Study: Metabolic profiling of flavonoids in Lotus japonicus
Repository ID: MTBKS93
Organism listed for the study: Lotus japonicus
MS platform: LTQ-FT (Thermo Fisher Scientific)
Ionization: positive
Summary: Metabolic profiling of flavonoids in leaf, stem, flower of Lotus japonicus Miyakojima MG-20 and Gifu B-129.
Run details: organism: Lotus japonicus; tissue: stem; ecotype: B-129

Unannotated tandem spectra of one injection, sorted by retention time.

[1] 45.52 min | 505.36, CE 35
m/z          intensidade
486.12       100.0
487.12       64.8
459.09       54.8
460.28       35.9
488.00       32.8
480.08       27.8
489.03       23.5
309.92       16.1
495.21       15.9
328.22       15.8
463.12       15.6
258.22       15.5
271.11       14.5
465.14       14.0
474.43       13.8
447.13       13.5
445.07       13.2
437.97       12.9
421.65       12.8
327.28       11.5
457.47       11.5
363.13       11.1
481.33       11.0
433.26       9.7
425.64       9.6
324.20       9.6
400.62       9.5
326.16       9.1

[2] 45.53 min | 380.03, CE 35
m/z          intensidade
311.99       100.0
311.01       42.0
310.02       16.9
312.97       13.0

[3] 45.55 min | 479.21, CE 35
m/z          intensidade
461.12       100.0
437.99       91.2
285.15       19.2
438.98       12.9
455.54       11.7
316.17       11.2
443.08       8.4
302.95       6.1
315.04       4.7
454.82       3.6
317.22       3.3

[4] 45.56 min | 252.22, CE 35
m/z          intensidade
207.06       100.0
208.21       7.9
175.17       3.1

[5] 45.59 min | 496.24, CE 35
m/z          intensidade
461.16       100.0
478.81       64.1
285.28       8.1
303.12       6.0
443.24       3.2

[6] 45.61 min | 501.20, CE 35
m/z          intensidade
325.19       100.0
457.14       40.1
483.19       19.8
326.15       13.8
367.21       13.5
458.25       7.6
281.21       6.2
484.21       5.5
465.18       4.3
439.18       3.7
455.27       3.4
421.25       3.3

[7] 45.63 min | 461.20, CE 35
m/z          intensidade
285.19       100.0
425.09       65.9
267.16       51.5
407.20       27.9
211.04       27.0
309.22       26.9
443.14       21.9
215.08       20.1
397.06       17.9
147.21       15.6
379.15       14.6
327.19       14.2
165.11       12.8
426.28       11.9
286.20       11.7
389.07       10.5
193.08       8.6
363.23       8.4
268.17       7.4
415.20       7.0
361.30       6.1
169.06       5.3
183.02       5.1
351.18       4.3
369.15       4.2
442.51       4.1
229.05       3.9
408.29       3.8

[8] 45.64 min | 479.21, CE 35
m/z          intensidade
461.09       100.0
285.14       16.7
438.03       11.7
302.98       6.4
443.28       5.4

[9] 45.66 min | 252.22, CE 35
m/z          intensidade
207.07       100.0
208.12       9.0
175.05       4.0

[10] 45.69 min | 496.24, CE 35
m/z          intensidade
461.11       100.0
478.88       54.6
285.26       7.9
478.25       7.7
302.99       5.1

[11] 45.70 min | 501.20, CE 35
m/z          intensidade
325.15       100.0
457.21       30.2
483.25       25.2
326.23       18.4
367.15       17.6
458.22       7.1
484.39       5.5
465.31       5.3
455.24       4.8
368.23       4.5
281.19       3.9
421.15       3.2

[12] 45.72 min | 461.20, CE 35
m/z          intensidade
285.16       100.0
425.07       60.8
267.19       52.4
211.06       27.1
443.22       23.6
407.13       23.3
309.17       22.1
215.07       19.4
327.22       18.1
397.16       16.2
379.13       16.0
165.17       15.4
147.14       14.6
193.08       13.3
286.23       12.0
389.06       8.6
268.16       8.2
169.05       7.9
415.25       7.9
183.08       6.9
197.12       5.2
361.31       5.2
351.16       5.2
426.22       5.0
310.13       4.4
363.18       4.1
383.18       4.0
408.24       3.6

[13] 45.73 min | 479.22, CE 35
m/z          intensidade
461.12       100.0
438.00       17.8
285.21       14.6
443.16       4.8
302.98       3.9

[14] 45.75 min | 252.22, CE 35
m/z          intensidade
207.03       100.0
208.13       9.1

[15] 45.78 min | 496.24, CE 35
m/z          intensidade
461.13       100.0
478.89       52.2
478.20       7.0
285.16       6.0
303.07       3.6

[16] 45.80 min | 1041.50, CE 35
m/z          intensidade
557.18       100.0
894.99       73.4
733.18       60.2
715.25       25.6
539.22       17.5
697.21       8.6
521.28       5.9
703.23       3.6

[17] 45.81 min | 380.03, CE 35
m/z          intensidade
311.94       100.0
310.96       42.3
309.95       14.9
313.01       11.6

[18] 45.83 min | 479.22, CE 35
m/z          intensidade
437.95       100.0
455.55       15.7
461.19       8.7
439.00       8.3

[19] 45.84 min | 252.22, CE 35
m/z          intensidade
207.05       100.0
208.18       7.9

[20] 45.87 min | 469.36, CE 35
m/z          intensidade
235.28       100.0
309.28       42.6
451.24       40.4
443.27       23.9
452.12       19.0
421.86       18.6
423.03       16.3
259.14       16.0
450.03       14.5
424.06       14.3
453.10       13.7
433.02       12.4
432.12       11.5
415.15       11.0
340.29       10.3
425.05       10.3
306.11       9.9
384.95       9.4
337.16       9.1
291.31       8.5
394.38       8.2
427.24       8.2
371.15       8.0
449.08       8.0
361.25       7.8
454.97       7.7
203.25       7.3
458.02       7.0

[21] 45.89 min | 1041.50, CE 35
m/z          intensidade
557.31       100.0
733.13       47.5
895.05       38.3
715.02       22.5
539.28       15.0
521.35       5.3
981.60       5.2
697.19       4.6
703.01       3.1

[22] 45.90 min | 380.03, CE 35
m/z          intensidade
311.99       100.0
311.11       50.3
310.09       20.0
313.09       11.1

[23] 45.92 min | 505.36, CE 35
m/z          intensidade
482.02       100.0
459.19       84.8
482.73       80.5
487.12       67.1
271.32       64.9
486.15       64.3
488.15       52.6
407.13       41.3
495.50       38.6
458.49       37.7
460.20       36.0
342.27       34.3
480.70       28.9
339.01       26.7
400.77       24.5
476.04       23.5
324.19       23.3
323.20       21.8
469.07       21.4
462.38       18.8
329.15       17.8
388.19       17.5
244.07       17.1
461.04       16.6
377.35       16.2
445.01       15.5
416.19       15.1
294.96       14.3

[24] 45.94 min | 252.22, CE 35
m/z          intensidade
207.09       100.0
208.11       10.9
175.17       3.0

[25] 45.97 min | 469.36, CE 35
m/z          intensidade
235.21       100.0
451.10       51.1
309.18       35.4
452.13       31.6
450.15       29.7
443.12       28.6
425.19       26.9
337.20       24.5
433.18       24.1
381.02       21.2
459.34       19.6
424.07       19.3
453.14       16.8
449.16       13.6
357.14       13.6
427.19       13.3
335.27       13.2
259.16       13.1
444.68       12.8
439.10       12.5
273.13       10.6
446.69       10.5
380.22       10.4
388.27       10.2
455.69       9.4
421.95       9.4
423.19       9.2
291.17       9.1

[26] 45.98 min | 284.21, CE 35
m/z          intensidade
239.09       100.0
240.13       7.7
133.07       3.3

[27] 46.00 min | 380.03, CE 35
m/z          intensidade
311.93       100.0
310.92       41.8
309.92       13.7
312.97       12.4

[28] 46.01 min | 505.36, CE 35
m/z          intensidade
481.99       100.0
459.11       85.8
486.97       41.4
271.28       40.0
377.42       31.8
485.89       31.5
482.83       29.7
458.36       25.6
441.16       24.9
494.98       24.8
488.22       24.6
258.27       22.2
460.16       17.2
489.37       17.1
407.48       17.0
496.17       16.2
469.42       15.4
341.57       15.3
342.30       15.2
401.42       15.0
438.08       14.1
479.56       12.4
309.00       11.8
416.24       10.8
424.91       10.8
415.35       10.7
408.94       10.7
471.48       10.2

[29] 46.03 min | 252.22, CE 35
m/z          intensidade
207.10       100.0
208.18       9.4
175.10       4.4

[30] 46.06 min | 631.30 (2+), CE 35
m/z          intensidade
777.07       100.0
549.84       89.5
468.00       84.5
953.19       56.0
469.01       54.3
476.90       53.8
599.14       48.4
386.97       47.1
615.07       44.0
790.94       42.9
395.99       26.7
613.19       24.8
510.10       22.6
461.97       20.6
540.88       18.1
380.99       17.4
600.31       17.0
612.49       15.6
305.11       14.5
597.01       13.3
614.19       12.5
587.32       11.7
550.55       10.7
759.05       10.5
459.30       10.4
290.15       10.4
299.05       10.4
371.06       9.5
